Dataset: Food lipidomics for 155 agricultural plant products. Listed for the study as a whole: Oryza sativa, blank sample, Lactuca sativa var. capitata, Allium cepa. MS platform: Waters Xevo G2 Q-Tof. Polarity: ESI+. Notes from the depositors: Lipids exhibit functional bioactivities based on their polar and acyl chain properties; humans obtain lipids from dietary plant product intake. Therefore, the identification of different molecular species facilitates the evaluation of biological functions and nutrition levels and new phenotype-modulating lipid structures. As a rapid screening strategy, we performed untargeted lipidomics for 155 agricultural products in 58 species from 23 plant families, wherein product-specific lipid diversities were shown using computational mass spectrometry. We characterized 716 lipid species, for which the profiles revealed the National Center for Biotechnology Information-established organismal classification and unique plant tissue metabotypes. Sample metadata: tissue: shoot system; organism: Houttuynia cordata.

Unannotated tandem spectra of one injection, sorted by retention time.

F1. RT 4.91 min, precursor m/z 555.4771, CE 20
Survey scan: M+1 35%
135.044=9
155.142=5
159.084=4
161.018=6
221.197=3
275.196=4
294.202=7
359.280=5
361.314=10
369.289=7
387.319=6
401.348=4
411.324=3
429.339=4
527.493=4
537.466=30
538.476=11
555.477=100

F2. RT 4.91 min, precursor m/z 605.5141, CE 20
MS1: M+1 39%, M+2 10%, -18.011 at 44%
155.141=8
235.173=32
263.156=7
263.167=7
291.191=6
296.127=8
361.309=79
362.317=25
363.314=7
364.404=6
389.291=31
389.324=100
389.345=94
390.316=22
390.344=33
391.340=11
403.321=12
417.341=63

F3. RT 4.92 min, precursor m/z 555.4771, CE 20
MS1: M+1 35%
121.065=6
135.045=18
159.084=9
187.113=8
261.186=6
340.219=8
345.305=10
361.310=30
401.340=6
425.334=7
429.345=15
527.491=11
537.440=7
537.469=18
537.486=7
538.447=17
538.476=17
555.469=100

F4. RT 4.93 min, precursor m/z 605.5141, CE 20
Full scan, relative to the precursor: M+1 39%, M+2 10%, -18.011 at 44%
155.145=10
199.170=19
235.172=33
255.215=8
263.206=10
361.304=45
361.322=55
389.269=10
389.303=30
389.332=100
389.350=98
389.403=46
390.324=14
390.353=47
415.355=8
417.335=68
417.363=10
418.335=40

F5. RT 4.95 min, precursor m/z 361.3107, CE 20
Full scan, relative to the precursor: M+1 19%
105.067=2
107.087=3
109.029=2
109.101=2
123.047=9
123.074=2
135.113=2
148.081=4
155.138=3
199.150=3
203.171=2
209.193=3
235.172=8
237.177=2
246.858=2
249.196=6
304.218=5
361.308=100

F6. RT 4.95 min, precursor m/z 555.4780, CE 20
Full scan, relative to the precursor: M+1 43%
109.103=15
121.074=6
123.108=21
133.105=7
135.044=8
141.070=7
259.202=16
287.209=15
329.203=17
361.294=32
361.314=23
387.317=7
401.338=8
537.479=15
538.479=10
538.510=7
539.478=8
555.486=100

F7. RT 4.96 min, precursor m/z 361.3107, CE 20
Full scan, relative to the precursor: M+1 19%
108.058=29
109.018=100
119.081=19
123.045=90
125.058=33
133.063=30
136.050=38
141.064=33
161.098=25
192.790=18
196.948=22
207.173=19
211.204=22
221.193=23
235.167=35
249.183=44
301.207=22
302.222=44

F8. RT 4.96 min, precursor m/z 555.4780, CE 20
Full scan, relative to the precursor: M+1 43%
109.060=10
149.048=13
155.144=8
210.193=15
215.144=8
215.931=8
261.177=12
287.203=8
343.305=7
361.303=100
387.322=9
403.337=7
471.661=22
537.463=16
537.488=32
538.461=26
539.505=9
553.456=9

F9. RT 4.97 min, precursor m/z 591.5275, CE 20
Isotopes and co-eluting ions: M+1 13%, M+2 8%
109.099=45
111.041=7
123.120=6
155.140=31
156.149=9
183.178=9
200.168=23
227.200=15
237.182=7
363.331=8
365.344=100
366.350=7
368.797=8
391.360=23
392.371=5
393.372=74
394.383=33
419.397=13

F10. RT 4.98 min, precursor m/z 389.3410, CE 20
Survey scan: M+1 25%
107.082=3
109.034=5
119.078=4
123.044=7
123.050=14
133.106=11
134.096=3
137.055=4
149.016=44
149.025=18
155.144=3
207.176=7
235.157=4
236.212=4
237.188=5
263.219=5
265.205=4
389.344=100

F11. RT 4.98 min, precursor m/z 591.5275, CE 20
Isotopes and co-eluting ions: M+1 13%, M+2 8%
109.097=15
109.107=6
155.145=26
183.182=9
199.169=12
227.201=16
235.210=7
237.187=7
239.204=7
363.327=7
365.341=100
366.345=15
391.354=20
392.358=6
393.370=78
394.384=7
405.373=8
419.384=6

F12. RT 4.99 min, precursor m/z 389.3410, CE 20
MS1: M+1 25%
107.052=3
109.027=6
109.070=2
109.105=3
111.036=4
111.047=2
121.028=2
121.101=5
149.021=9
149.029=7
149.056=2
238.182=2
261.204=2
264.181=5
265.225=4
277.221=2
291.205=3
389.346=100

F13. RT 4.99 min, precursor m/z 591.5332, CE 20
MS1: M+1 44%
109.101=20
127.042=9
155.145=15
183.175=18
199.165=11
227.201=14
265.225=6
365.341=100
366.345=20
391.323=6
391.357=28
392.360=6
393.375=61
394.377=17
419.372=10
419.391=10
420.379=5
591.529=7

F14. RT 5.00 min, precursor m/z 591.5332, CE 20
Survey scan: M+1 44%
107.087=5
109.100=14
149.120=6
155.142=19
183.170=7
183.181=6
199.167=10
227.200=20
265.214=9
337.308=4
365.340=100
366.345=21
379.354=4
391.360=20
393.373=69
394.379=23
419.371=14
419.393=7

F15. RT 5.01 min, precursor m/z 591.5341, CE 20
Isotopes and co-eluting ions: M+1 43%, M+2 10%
109.102=16
123.116=8
155.143=16
183.170=8
183.178=17
199.170=14
211.174=7
227.199=17
228.207=4
237.180=10
365.343=100
366.330=18
366.346=21
391.352=21
393.373=67
394.381=26
419.382=15
591.534=5

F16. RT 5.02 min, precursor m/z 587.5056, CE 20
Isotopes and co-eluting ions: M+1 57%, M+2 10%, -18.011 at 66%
109.102=4
207.174=5
361.307=5
365.342=19
389.293=10
389.312=11
389.353=8
393.369=8
415.357=7
417.340=50
418.344=8
431.344=9
551.480=38
552.480=10
569.495=100
570.464=9
570.497=25
571.495=5

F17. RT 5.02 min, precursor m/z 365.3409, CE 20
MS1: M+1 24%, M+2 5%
101.097=20
107.092=27
109.024=35
109.098=17
119.093=48
123.080=47
130.132=28
133.097=23
136.119=32
139.983=17
154.121=50
155.132=30
167.140=100
187.094=19
193.156=31
201.095=21
268.329=15
329.325=31

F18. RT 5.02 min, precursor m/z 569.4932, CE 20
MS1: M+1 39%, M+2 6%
121.063=5
123.115=5
135.047=6
159.077=3
235.163=12
243.191=4
263.237=6
326.245=3
361.295=3
361.330=4
375.329=7
415.366=11
425.345=7
551.457=9
551.486=37
552.487=25
559.731=5
569.496=100

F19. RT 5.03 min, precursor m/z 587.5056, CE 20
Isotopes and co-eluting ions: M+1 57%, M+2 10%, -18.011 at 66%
155.145=5
235.163=27
261.225=11
263.190=7
361.315=7
365.341=7
389.307=24
389.345=14
390.303=6
393.372=12
415.353=6
417.335=38
418.343=9
551.483=30
551.508=10
552.491=16
569.490=100
570.493=40

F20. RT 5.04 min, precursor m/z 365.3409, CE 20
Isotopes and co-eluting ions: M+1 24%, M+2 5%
105.066=19
107.084=16
109.070=37
109.104=100
110.110=19
122.103=18
149.092=27
149.132=24
161.126=15
175.155=34
177.157=15
193.162=16
201.964=18
207.159=27
225.181=42
235.200=26

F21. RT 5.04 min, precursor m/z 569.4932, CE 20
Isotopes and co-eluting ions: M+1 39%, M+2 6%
121.070=3
133.063=6
133.069=6
135.045=7
147.078=3
175.119=4
257.186=4
261.190=4
361.298=3
375.328=5
387.322=5
416.370=3
541.494=6
551.457=11
551.481=40
552.474=9
552.500=9
569.495=100

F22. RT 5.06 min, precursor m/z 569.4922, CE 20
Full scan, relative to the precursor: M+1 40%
121.066=3
135.043=5
135.052=3
261.174=2
271.213=2
397.332=2
399.331=3
413.359=3
416.353=3
439.354=2
440.367=3
457.367=5
551.473=20
551.500=22
552.468=7
552.496=10
553.456=3
569.491=100

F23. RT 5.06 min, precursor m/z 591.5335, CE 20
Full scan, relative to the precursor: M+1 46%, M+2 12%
109.100=12
155.144=22
183.168=5
183.177=5
199.172=15
207.172=4
227.204=11
237.186=4
265.219=4
365.341=100
366.343=12
391.355=12
393.372=90
394.361=12
394.383=19
396.286=6
419.391=22
419.408=9

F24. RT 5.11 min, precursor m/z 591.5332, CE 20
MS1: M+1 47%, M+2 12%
127.110=18
199.174=48
211.159=15
265.198=21
337.276=23
365.341=33
366.352=23
393.350=19
393.375=81
393.392=46
395.383=17
419.390=24
420.403=20
421.404=24
447.422=100
571.506=20
572.516=27
576.513=23

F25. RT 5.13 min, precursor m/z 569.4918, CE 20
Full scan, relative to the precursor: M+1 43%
121.068=7
135.043=15
145.065=6
155.142=3
180.084=4
185.096=4
261.184=4
271.218=4
413.336=3
415.355=3
423.329=3
457.369=4
459.389=3
541.498=3
551.480=37
552.479=16
553.495=6
569.490=100

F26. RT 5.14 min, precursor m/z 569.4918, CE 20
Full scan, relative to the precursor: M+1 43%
109.103=3
121.064=4
133.105=3
135.047=5
147.083=3
243.173=3
261.134=3
289.184=2
380.863=9
387.319=3
397.347=3
415.350=5
457.362=6
551.471=13
551.499=13
551.522=3
552.483=7
569.493=100

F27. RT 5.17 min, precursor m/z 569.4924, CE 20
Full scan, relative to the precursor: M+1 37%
135.045=40
145.100=22
147.080=35
147.122=27
169.103=100
175.111=20
187.118=25
189.121=38
205.161=21
227.120=43
289.220=34
375.336=21
385.296=29
413.343=25
541.488=23
551.483=90
552.487=26
552.529=20

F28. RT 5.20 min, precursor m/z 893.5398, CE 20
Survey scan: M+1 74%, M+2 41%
555.222=100
556.225=57
557.223=24
583.216=27
584.221=14
585.220=7
614.236=36
615.241=88
616.244=47
617.244=21
618.241=3
833.523=4
893.540=36

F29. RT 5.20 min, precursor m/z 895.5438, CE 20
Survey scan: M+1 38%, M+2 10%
482.189=4
483.191=4
555.221=72
556.225=100
557.226=56
558.226=14
583.216=16
584.220=27
585.220=14
614.239=21
615.240=73
616.243=88
617.244=47
618.246=16
893.537=13
895.541=35

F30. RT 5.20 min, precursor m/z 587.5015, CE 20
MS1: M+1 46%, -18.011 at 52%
263.156=17
291.198=17
361.307=26
361.323=16
362.300=51
389.299=57
389.323=100
390.335=34
414.251=15
417.269=16
417.340=78
419.345=12
551.445=15
552.484=15
569.470=69
569.499=83
570.500=56
573.487=18

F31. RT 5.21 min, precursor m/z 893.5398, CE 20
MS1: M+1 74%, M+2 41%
481.185=4
555.223=100
556.226=50
557.224=25
582.209=3
583.219=25
584.219=15
585.219=6
614.237=38
615.244=91
616.245=48
617.245=19
893.540=42

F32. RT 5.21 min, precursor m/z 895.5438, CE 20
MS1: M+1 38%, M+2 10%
481.180=4
483.194=3
555.223=83
556.225=100
557.224=59
558.228=16
583.216=20
584.220=26
585.219=16
586.220=4
614.236=20
615.241=80
616.244=91
617.244=52
618.246=15
834.528=3
893.541=10
895.543=37

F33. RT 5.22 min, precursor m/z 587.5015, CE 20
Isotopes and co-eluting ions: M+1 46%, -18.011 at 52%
263.166=12
361.304=51
361.328=16
362.309=7
389.292=8
389.335=47
390.336=8
390.361=14
397.351=7
413.364=7
417.328=15
418.336=8
551.480=5
552.499=23
553.394=6
569.509=13
569.524=5
569.686=100

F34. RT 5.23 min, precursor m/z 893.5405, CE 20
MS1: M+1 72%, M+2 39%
481.183=4
555.222=100
556.225=52
557.224=23
558.228=4
583.216=26
584.220=12
585.220=6
614.235=37
615.241=90
616.244=48
617.242=21
893.538=38

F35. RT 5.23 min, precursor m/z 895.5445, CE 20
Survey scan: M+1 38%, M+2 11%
482.192=4
483.189=4
555.224=75
556.225=100
557.223=57
558.226=19
583.216=21
584.221=27
585.218=15
586.219=5
614.238=22
615.241=79
616.244=98
617.245=53
618.244=15
834.521=4
893.542=11
895.541=37

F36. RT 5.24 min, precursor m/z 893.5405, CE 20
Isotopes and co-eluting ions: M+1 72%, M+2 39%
481.186=4
555.223=100
556.225=51
557.224=24
558.228=3
583.216=28
584.222=13
585.218=5
614.236=39
615.243=93
616.245=49
617.245=20
618.246=3
893.540=40

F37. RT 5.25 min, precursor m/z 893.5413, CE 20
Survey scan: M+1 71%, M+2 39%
481.190=4
555.223=100
556.227=50
557.225=23
583.217=26
584.222=13
585.218=5
614.236=40
615.242=90
616.245=48
617.245=21
833.516=4
893.541=38

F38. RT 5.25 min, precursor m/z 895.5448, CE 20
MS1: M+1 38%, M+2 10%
481.186=4
483.191=4
555.223=77
556.226=100
557.224=58
558.228=16
583.217=24
584.220=25
585.219=11
586.215=5
614.238=19
615.241=80
616.245=97
617.245=49
618.246=14
834.521=4
893.544=12
895.544=36

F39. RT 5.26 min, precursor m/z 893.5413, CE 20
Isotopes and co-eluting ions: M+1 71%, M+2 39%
481.186=4
482.196=3
555.223=100
556.226=52
557.224=24
558.226=4
582.209=3
583.218=28
584.219=14
585.218=7
614.237=45
615.243=99
616.245=52
617.242=23
833.521=3
893.541=44

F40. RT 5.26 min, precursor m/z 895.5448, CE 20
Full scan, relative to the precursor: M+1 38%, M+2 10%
481.187=3
482.190=5
483.190=4
555.223=75
556.225=100
557.224=54
558.226=16
583.215=20
584.221=27
585.218=15
586.220=4
614.234=20
615.243=85
616.244=100
617.242=51
618.249=15
893.539=11
895.542=39

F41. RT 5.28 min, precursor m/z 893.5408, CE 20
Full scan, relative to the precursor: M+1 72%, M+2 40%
481.186=4
555.223=100
556.225=55
557.226=25
558.226=3
582.208=4
583.218=28
584.223=15
585.212=7
614.235=50
615.243=97
616.245=54
617.244=23
833.520=4
893.539=48

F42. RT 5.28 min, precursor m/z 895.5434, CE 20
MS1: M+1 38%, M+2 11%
481.192=3
482.188=7
483.196=5
555.224=77
556.225=98
557.224=55
558.223=19
583.213=18
584.221=25
585.218=15
586.228=4
614.235=23
615.242=85
616.242=100
617.243=46
618.245=13
893.539=12
895.543=37

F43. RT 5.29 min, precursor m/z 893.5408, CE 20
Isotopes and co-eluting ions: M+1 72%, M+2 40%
481.189=5
482.189=3
555.223=100
556.226=53
557.223=25
582.209=4
583.216=24
584.221=15
585.222=5
614.236=52
615.242=100
616.245=55
617.245=25
833.519=3
893.540=47

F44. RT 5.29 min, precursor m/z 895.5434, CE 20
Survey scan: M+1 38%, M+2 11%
481.188=4
555.223=75
556.227=100
557.225=60
558.219=10
558.244=6
583.214=18
584.219=24
585.222=13
614.238=24
615.243=87
616.245=95
617.243=45
618.245=15
834.513=3
893.542=12
895.543=47

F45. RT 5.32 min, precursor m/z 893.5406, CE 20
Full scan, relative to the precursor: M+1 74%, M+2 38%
555.224=85
556.227=47
557.223=20
583.200=7
583.219=22
584.225=13
585.218=5
587.240=4
614.235=53
615.242=100
616.245=46
617.238=14
617.265=6
893.536=44

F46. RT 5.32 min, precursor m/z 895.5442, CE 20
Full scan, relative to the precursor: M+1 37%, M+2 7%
555.224=80
556.229=91
557.225=48
558.231=22
583.221=24
584.169=6
584.213=18
584.238=10
585.211=9
585.234=6
614.240=26
615.245=82
616.241=100
617.246=70
618.244=15
835.507=6
893.541=10
895.548=30

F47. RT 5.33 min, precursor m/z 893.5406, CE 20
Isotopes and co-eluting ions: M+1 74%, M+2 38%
481.189=9
555.223=93
556.225=50
557.227=17
583.221=25
584.218=10
585.220=4
614.243=62
615.156=5
615.242=100
616.239=43
616.276=10
617.248=17
618.250=4
893.540=37

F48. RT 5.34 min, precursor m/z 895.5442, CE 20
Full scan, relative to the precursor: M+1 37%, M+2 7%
482.191=8
483.192=8
555.197=20
555.225=47
555.243=18
556.225=69
557.222=49
558.222=15
584.227=14
585.216=12
614.232=18
614.324=7
615.241=63
616.238=100
617.250=38
618.108=8
618.244=8
893.533=8

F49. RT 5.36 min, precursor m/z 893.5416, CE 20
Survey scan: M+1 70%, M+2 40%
303.147=12
512.281=14
555.225=93
556.223=44
557.226=22
583.203=17
583.235=17
584.228=11
586.173=13
614.229=83
615.226=59
615.253=100
616.197=37
616.229=45
616.261=37
617.229=13
617.260=13
893.538=50

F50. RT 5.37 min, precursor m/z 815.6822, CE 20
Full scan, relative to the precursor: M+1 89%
184.058=15
184.073=85
185.078=7
361.303=11
361.319=8
363.338=8
377.305=7
415.315=7
539.464=5
551.450=8
552.425=9
569.436=8
569.472=6
570.460=14
721.626=11
739.625=100
740.582=6
740.630=39

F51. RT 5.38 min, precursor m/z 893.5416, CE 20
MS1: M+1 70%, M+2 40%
457.209=11
482.183=16
555.221=83
555.254=21
556.046=9
556.207=14
556.229=30
557.221=9
583.233=15
584.203=7
585.224=12
614.241=28
614.268=10
615.246=100
616.246=41
616.271=11
617.258=12
893.550=25

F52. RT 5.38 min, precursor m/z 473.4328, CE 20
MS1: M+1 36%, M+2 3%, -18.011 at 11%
105.066=24
105.073=79
107.081=21
151.147=23
155.142=70
217.190=27
229.205=20
244.199=28
257.226=95
283.244=26
288.278=39
300.285=31
301.285=20
317.285=21
337.321=24
338.324=24
347.328=21
455.432=100

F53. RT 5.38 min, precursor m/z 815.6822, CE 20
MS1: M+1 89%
184.072=97
185.076=6
357.278=5
361.305=20
361.318=10
431.348=6
457.332=7
567.433=6
567.461=5
569.453=11
570.430=8
585.461=8
597.473=7
739.586=46
739.632=100
740.617=14
740.647=26
741.636=10

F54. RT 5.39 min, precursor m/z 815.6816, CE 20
155.141=4
156.146=7
184.073=100
197.147=4
415.328=8
416.320=5
440.310=4
543.481=7
551.438=15
567.468=4
569.431=11
569.463=14
572.536=6
721.598=9
721.635=10
723.614=4
739.620=95
740.624=71

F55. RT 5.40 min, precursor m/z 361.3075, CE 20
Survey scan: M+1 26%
109.029=5
109.063=2
111.043=2
123.055=9
135.116=3
136.039=3
191.141=2
237.184=3
249.189=5
275.846=3
342.659=2
361.311=100

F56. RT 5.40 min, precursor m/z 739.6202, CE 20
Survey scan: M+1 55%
155.141=10
223.168=10
361.310=6
363.326=13
377.303=7
387.327=6
389.341=18
397.308=7
415.320=30
416.322=8
457.325=14
551.444=37
552.448=17
569.456=28
570.460=11
721.619=17
722.613=9
739.618=100

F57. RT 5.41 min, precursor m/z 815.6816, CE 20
155.149=5
184.074=100
185.075=6
223.169=4
247.891=7
325.317=4
325.388=5
361.317=12
415.318=15
568.495=5
569.465=6
570.462=10
637.912=6
721.621=14
739.628=93
740.595=21
740.634=16
813.623=4

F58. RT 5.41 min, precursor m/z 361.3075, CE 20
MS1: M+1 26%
107.050=4
107.061=5
109.027=3
111.076=3
121.108=4
123.041=8
133.066=3
133.102=3
136.076=5
158.922=7
193.132=4
207.162=20
247.183=5
249.178=3
249.191=10
265.218=3
347.295=3
361.306=100

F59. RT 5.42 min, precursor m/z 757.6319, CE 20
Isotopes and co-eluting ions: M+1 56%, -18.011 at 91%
155.142=11
184.076=8
361.309=28
362.315=7
363.323=8
377.301=7
389.345=8
415.318=26
457.334=7
551.446=24
567.474=10
569.450=28
570.463=11
721.622=10
722.626=9
739.620=100
740.626=59
741.628=15

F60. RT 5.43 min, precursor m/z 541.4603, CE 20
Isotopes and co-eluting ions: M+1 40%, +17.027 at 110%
131.090=8
137.003=13
143.087=3
147.041=7
155.146=10
271.210=7
272.209=4
273.214=4
288.244=4
302.266=3
313.251=3
369.311=8
387.322=8
413.333=8
415.323=13
425.334=3
523.453=3
541.460=100

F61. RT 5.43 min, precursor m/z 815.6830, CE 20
155.134=33
184.074=100
184.089=15
185.069=8
185.079=7
186.077=7
295.206=23
361.316=9
413.367=5
415.321=8
514.568=6
570.464=5
585.498=6
721.612=11
739.579=10
739.626=34
740.604=29
740.636=18

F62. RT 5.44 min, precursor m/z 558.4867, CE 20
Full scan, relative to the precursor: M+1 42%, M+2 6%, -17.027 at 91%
155.147=4
361.283=4
369.307=4
387.327=3
413.338=5
415.327=3
430.323=8
541.460=100
542.438=9
542.466=34
543.466=6

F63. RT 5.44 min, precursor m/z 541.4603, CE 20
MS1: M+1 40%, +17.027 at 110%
111.118=3
117.073=4
155.136=7
155.146=11
156.152=3
157.106=3
225.169=3
271.146=4
289.172=4
369.317=12
370.328=3
373.299=4
387.323=12
413.334=8
415.307=19
416.323=4
523.443=5
541.458=100

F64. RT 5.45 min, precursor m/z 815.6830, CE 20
184.062=19
184.074=100
185.065=4
389.323=4
567.464=5
569.469=3
731.559=3
739.623=13
740.616=9

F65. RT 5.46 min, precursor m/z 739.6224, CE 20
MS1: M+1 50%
155.146=16
223.165=7
361.298=13
363.324=6
389.339=11
415.308=14
415.326=18
457.326=8
551.443=25
552.443=11
567.477=9
569.459=27
570.469=10
585.500=6
627.796=9
721.617=12
722.617=10
739.622=100

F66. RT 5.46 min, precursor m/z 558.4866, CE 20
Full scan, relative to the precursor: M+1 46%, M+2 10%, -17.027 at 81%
155.146=5
157.107=3
369.313=7
413.336=7
541.462=100
542.467=53
543.468=5

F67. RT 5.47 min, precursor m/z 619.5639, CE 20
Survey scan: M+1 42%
109.102=10
155.143=23
183.175=10
199.167=10
199.210=4
224.197=7
227.194=6
365.338=10
375.355=4
393.372=100
394.378=17
394.399=6
403.393=4
419.383=18
419.402=4
421.401=92
422.408=47
447.427=8

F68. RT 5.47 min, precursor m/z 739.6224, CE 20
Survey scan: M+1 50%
151.033=12
155.144=13
223.168=12
361.308=31
389.314=21
389.351=17
413.347=10
415.298=12
415.321=36
420.253=13
457.329=16
551.453=18
552.458=13
567.467=24
569.457=24
721.604=12
722.607=14
739.620=100

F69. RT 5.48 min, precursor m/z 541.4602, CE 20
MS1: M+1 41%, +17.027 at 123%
105.072=4
123.122=8
155.140=9
177.168=4
195.115=7
233.154=4
271.196=5
281.213=3
287.202=7
289.175=4
289.187=5
313.214=3
369.319=11
413.305=5
415.315=4
417.339=4
442.383=6
541.458=100

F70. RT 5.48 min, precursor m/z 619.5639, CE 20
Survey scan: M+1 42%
155.137=11
155.146=12
183.178=5
199.168=11
227.201=9
237.185=8
266.199=11
339.286=6
365.335=5
375.383=5
393.372=76
394.383=16
421.405=100
422.405=47
423.407=5
447.410=7
447.430=6
448.423=7

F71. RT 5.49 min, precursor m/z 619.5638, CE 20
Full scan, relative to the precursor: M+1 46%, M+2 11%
109.104=8
155.142=17
199.169=9
199.178=5
227.202=3
237.189=4
393.376=28
394.367=9
419.382=5
421.403=100
422.374=5
422.409=22
447.420=11

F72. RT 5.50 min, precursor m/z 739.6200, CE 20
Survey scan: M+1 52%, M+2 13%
155.145=29
361.297=32
361.316=17
389.308=50
389.335=12
390.313=13
397.314=15
413.342=10
415.324=21
416.318=13
457.331=17
541.466=14
551.428=18
551.450=30
552.448=15
567.467=14
569.451=26
739.619=100

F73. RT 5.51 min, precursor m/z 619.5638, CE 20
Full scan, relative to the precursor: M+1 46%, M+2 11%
109.101=4
135.117=3
155.144=19
199.152=3
199.169=12
211.170=3
227.198=4
393.375=11
394.370=4
394.388=3
419.373=3
421.405=100
422.408=35
423.405=3
447.417=17
448.431=4

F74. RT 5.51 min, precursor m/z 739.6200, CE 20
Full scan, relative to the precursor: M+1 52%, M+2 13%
155.142=16
223.167=11
361.303=23
361.318=34
362.317=15
387.330=11
389.294=32
389.311=41
389.342=14
390.308=24
413.343=15
415.324=27
541.458=22
551.458=29
567.473=24
569.469=24
721.618=23
739.630=100
